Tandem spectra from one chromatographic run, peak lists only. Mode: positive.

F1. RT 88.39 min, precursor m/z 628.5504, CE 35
523.551 100
355.403 81
383.414 47
411.321 6

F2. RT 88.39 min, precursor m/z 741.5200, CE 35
600.547 100
599.666 28

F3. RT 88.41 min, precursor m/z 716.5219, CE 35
575.498 100

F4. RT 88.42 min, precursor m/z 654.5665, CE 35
355.293 100
549.485 98
409.384 57
637.559 21
383.317 17
381.344 17
521.588 7
636.724 4

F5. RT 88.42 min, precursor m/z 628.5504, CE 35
524.472 100
355.331 89
523.513 81
383.381 48
356.320 41
384.367 32
327.362 13
411.777 6
612.283 4

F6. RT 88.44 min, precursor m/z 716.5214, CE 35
575.504 100

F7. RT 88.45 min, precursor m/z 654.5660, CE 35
549.509 100
355.334 89
409.358 49
637.494 18
381.372 17
383.285 15
636.477 10

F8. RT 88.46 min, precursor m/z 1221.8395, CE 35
740.749 100
1090.101 70
990.140 62
741.616 40
600.485 24
599.453 23
991.043 18
1074.681 14
878.006 14
929.628 12
1047.569 11
624.688 11
767.056 10
890.065 9
866.792 7
766.125 7
1091.022 6
978.245 5

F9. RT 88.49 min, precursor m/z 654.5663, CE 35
549.501 100
355.309 100
409.431 46
383.333 22
637.372 19
381.387 19
521.588 5

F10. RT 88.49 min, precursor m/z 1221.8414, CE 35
1089.946 100
741.238 55
978.110 37
600.473 28
1091.214 27
740.095 23
990.110 15
766.132 13
599.668 13
1108.637 11
602.155 10
485.123 9
655.014 7
1097.869 7
879.504 7
1074.633 6
908.323 4
890.235 4

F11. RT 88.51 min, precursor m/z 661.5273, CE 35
643.560 100
559.688 19
572.867 13
279.781 12
541.490 10
431.685 8
644.545 8
384.022 7
378.161 7
433.790 7
515.408 6
562.362 6
419.109 6
523.557 6
495.517 5
645.568 5
520.412 5
517.473 5

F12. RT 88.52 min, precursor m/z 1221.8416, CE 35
1090.160 100
990.285 83
978.278 65
741.079 52
866.079 50
741.808 47
600.537 47
1050.562 40
979.137 35
739.934 32
480.509 31
991.081 29
779.175 19
755.204 17
599.408 17
1075.043 16
601.564 16
703.529 15

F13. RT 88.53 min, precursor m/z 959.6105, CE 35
480.337 100
462.409 20
339.178 7

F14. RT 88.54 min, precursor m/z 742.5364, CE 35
602.674 100
601.623 44

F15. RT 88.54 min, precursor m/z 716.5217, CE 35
575.578 100
576.536 62

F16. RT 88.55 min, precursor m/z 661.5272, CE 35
643.435 100
572.528 36
183.957 24
644.406 17
433.292 15
575.250 12
308.861 12
405.469 11
322.284 11
550.367 11
419.467 9
277.321 9
393.297 7
489.210 7
573.747 6
439.536 5
378.283 5
599.499 5

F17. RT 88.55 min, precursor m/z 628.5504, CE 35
524.498 100
355.276 66
523.481 43
356.374 43
383.386 36
384.344 29

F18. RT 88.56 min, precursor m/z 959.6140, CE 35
480.267 100
462.353 21
485.741 13
826.442 10
790.677 10
889.766 7

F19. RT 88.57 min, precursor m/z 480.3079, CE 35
462.258 100
339.359 49
419.265 6

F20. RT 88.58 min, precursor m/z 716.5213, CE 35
575.522 100
576.614 35

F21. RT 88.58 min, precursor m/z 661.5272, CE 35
643.174 100
643.868 36
550.689 32
648.848 25
502.391 23
621.766 22
652.171 15
549.490 13
611.048 11
378.303 10
572.446 10
551.421 10
403.121 9
520.526 9
515.283 8
491.110 8
506.526 7
415.815 7

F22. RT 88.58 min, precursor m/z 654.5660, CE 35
550.551 100
355.337 65
356.373 54
410.329 31
549.482 23
381.255 19
409.347 19
382.354 14
638.544 13
384.394 11
637.468 10
383.406 7

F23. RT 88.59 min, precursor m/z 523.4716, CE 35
505.249 100
211.083 92
239.044 58
183.864 26
467.396 17
267.320 16
338.320 14
506.160 13
421.741 12
337.251 9
193.129 9
503.555 9
221.117 7
299.191 7
212.142 7
464.419 6
391.351 5
477.366 5

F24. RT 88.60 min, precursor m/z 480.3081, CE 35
462.229 100
339.335 55
419.205 6

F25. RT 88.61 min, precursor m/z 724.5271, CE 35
364.303 100
361.357 20
706.493 13

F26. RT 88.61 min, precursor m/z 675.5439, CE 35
657.537 100
658.174 35
385.949 28
639.844 24
488.155 13
343.881 12
397.103 12
543.232 9
635.314 8
350.185 7
326.146 7
351.331 6
570.791 4

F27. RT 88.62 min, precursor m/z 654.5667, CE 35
550.632 100
356.367 70
549.681 35
355.257 34
410.484 28
409.368 20
384.201 11
638.715 10
637.843 8
383.372 6
637.001 5

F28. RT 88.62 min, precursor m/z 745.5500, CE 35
604.547 100
603.613 22
602.447 15

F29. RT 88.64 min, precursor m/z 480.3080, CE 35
462.277 100
339.397 44
419.205 7

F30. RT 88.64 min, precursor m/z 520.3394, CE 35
502.549 100
184.109 21

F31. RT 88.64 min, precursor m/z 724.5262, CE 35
364.371 100
361.425 18
706.570 16
266.334 8
705.706 4

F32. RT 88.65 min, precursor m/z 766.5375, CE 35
626.611 100
625.533 37
341.331 6

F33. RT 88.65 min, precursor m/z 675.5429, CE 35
598.432 100
657.534 75
469.524 40
315.117 35
448.353 31
534.441 31

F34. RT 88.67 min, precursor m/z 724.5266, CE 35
364.279 100
361.333 22
706.574 15

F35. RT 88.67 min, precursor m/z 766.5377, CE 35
626.542 100
625.602 22

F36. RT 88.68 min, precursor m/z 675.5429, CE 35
657.432 100
543.644 43
540.428 25
570.792 23
614.528 19
338.205 17
658.488 15
401.287 14
383.944 11
519.963 7
393.107 7
292.347 5

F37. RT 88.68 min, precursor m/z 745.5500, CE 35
604.607 100
603.555 23
602.579 22

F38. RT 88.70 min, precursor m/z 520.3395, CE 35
502.432 100
184.009 17

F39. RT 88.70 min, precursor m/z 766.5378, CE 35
626.608 100
625.749 28
341.368 7
342.423 5

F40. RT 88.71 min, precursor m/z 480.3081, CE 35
463.281 100
462.396 66
340.410 41
339.399 32
420.253 5

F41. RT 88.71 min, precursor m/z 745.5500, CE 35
604.604 100
603.602 28
602.540 16

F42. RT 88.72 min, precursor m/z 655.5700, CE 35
550.648 100
356.350 77
549.629 51
355.385 50
409.403 37
410.325 35
383.404 24
381.303 22
384.274 17
637.581 11
620.855 6
521.694 4
638.505 4

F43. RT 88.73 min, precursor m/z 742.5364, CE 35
601.484 100

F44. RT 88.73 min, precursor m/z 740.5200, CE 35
599.506 100

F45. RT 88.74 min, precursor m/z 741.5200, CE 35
600.545 100
599.660 34

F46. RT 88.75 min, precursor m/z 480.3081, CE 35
463.268 100
340.420 47
462.342 28
339.289 22
420.335 7

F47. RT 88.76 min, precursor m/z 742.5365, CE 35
601.495 100

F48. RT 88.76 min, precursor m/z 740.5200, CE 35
599.497 100

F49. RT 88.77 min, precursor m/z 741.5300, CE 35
600.622 100
599.752 35

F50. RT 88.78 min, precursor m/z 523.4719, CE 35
505.173 100
211.135 76
505.813 36
239.303 28
338.688 27
492.213 10
413.342 9
356.108 9
500.478 9
183.970 9
418.040 7
183.213 6
482.118 5
185.100 5
514.308 4
263.196 4
463.409 4

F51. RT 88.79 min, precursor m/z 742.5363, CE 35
601.516 100

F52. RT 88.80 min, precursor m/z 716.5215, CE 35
575.491 100

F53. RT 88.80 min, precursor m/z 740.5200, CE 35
599.622 100

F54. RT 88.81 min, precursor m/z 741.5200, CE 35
600.507 100
599.510 17

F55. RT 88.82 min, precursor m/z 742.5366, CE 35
603.711 100
602.999 44
601.682 13

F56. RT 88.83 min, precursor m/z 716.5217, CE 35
575.483 100

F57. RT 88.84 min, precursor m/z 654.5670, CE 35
549.582 100
355.321 76
409.464 49
637.532 18
383.444 16

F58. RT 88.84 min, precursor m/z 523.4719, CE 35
505.359 100
211.028 46
239.225 45
419.272 12
269.106 7
449.394 7
463.557 6
393.174 6
338.146 5
195.194 5
221.263 5
405.440 4
417.855 4

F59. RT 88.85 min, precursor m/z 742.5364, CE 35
603.580 100
602.767 28
601.602 10

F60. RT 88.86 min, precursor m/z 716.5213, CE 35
575.468 100

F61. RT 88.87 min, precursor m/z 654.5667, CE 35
549.508 100
355.310 83
409.493 44
637.565 16
381.405 15
383.463 13
636.837 5
521.488 5

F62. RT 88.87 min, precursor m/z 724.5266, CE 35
364.332 100
365.418 24
361.233 19
362.290 7
706.474 7
707.605 6

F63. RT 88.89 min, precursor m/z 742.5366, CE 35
602.543 100
601.520 51

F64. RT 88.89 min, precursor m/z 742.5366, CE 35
603.651 100
602.989 31
601.542 10

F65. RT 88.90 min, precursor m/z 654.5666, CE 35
549.569 100
355.311 78
409.429 46
637.562 19
381.326 14
383.378 14
636.890 7

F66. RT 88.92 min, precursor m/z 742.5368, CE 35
601.580 100
602.602 49

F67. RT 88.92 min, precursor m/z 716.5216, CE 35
575.515 100
576.553 16

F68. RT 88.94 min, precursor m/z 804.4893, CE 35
787.377 100
373.157 9
547.382 5
683.465 5
416.967 5

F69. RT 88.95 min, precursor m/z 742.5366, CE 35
602.635 100
601.564 86

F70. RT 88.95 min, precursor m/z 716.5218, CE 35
575.496 100
576.544 20

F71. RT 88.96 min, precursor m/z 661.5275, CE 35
643.495 100
377.228 15
183.922 14
491.236 10
517.764 9
557.510 9
495.896 8
626.444 7
461.745 7
642.684 6
518.529 5
404.373 4

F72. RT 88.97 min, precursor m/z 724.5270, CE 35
364.301 100
365.390 17
361.378 16
706.547 9
707.579 5
362.425 4

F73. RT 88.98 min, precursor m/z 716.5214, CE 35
575.521 100
576.586 24

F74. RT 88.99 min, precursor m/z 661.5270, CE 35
643.644 100
572.555 57
432.327 23
573.607 22
184.016 22
550.585 18
642.938 15
520.619 12
405.449 10
571.459 10
355.753 9
523.757 8
585.387 8
505.337 8
390.424 8
401.464 8
563.141 7
627.528 7

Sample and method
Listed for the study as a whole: food metagenome, blank sample
MS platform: LTQ-FT (Thermo Fisher Scientific)
Sample: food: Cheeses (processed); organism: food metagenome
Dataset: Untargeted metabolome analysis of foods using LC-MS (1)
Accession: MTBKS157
